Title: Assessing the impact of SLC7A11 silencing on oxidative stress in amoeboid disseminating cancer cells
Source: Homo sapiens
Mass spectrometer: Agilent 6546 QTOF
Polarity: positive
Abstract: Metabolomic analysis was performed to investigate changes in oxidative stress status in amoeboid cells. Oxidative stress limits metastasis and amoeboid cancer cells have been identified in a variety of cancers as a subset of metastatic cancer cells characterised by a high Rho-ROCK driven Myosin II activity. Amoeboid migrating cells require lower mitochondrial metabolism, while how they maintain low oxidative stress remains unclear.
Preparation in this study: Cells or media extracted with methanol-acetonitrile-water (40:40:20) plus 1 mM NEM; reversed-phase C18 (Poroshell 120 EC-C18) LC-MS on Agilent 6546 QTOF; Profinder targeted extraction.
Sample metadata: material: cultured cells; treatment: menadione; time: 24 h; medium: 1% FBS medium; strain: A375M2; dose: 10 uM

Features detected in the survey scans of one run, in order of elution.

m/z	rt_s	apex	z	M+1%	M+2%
200.138	419	9.0e3	-	-	-
348.069	419	8.6e3	-	-	-
313.221	419	8.2e3	-	-	-
225.083	419	7.2e3	-	-	-
444.029	419	6.9e3	-	-	-
266.110	419	6.9e3	-	-	-
150.054	419	6.5e3	-	-	-
137.045	419	6.0e3	-	-	-
247.127	419	5.9e3	-	-	-
109.050	419	5.7e3	-	-	-
226.067	419	5.1e3	-	-	-
268.103	420	2.8e4	-	-	-
253.078	420	2.1e4	-	-	-
215.101	420	2.1e4	-	-	-
214.154	420	2.0e4	-	-	-
129.101	420	1.4e4	-	-	-
115.122	420	1.1e4	-	-	-
134.099	420	1.0e4	-	-	-
127.086	420	8.9e3	-	-	-
229.153	420	8.8e3	-	-	-
101.070	420	8.1e3	-	-	-
259.073	420	7.5e3	-	-	-
116.070	420	7.5e3	-	-	-
114.054	420	7.1e3	-	-	-
213.068	420	6.6e3	-	-	-
371.227	420	6.0e3	-	-	-
138.054	420	5.6e3	-	-	-
204.122	420	5.6e3	-	-	-
140.069	420	5.5e3	-	-	-
416.174	420	5.2e3	-	-	-
370.102	421	1.8e4	1	17	-
343.232	421	1.7e4	-	-	-
157.096	421	1.7e4	-	-	-
167.080	421	1.6e4	-	-	-
134.026	421	1.4e4	1	16	-
213.085	421	1.4e4	1	24	-
136.038	421	1.3e4	-	-	-
112.038	421	1.1e4	-	-	-
108.044	421	9.9e3	-	-	-
817.062	421	9.5e3	-	-	-
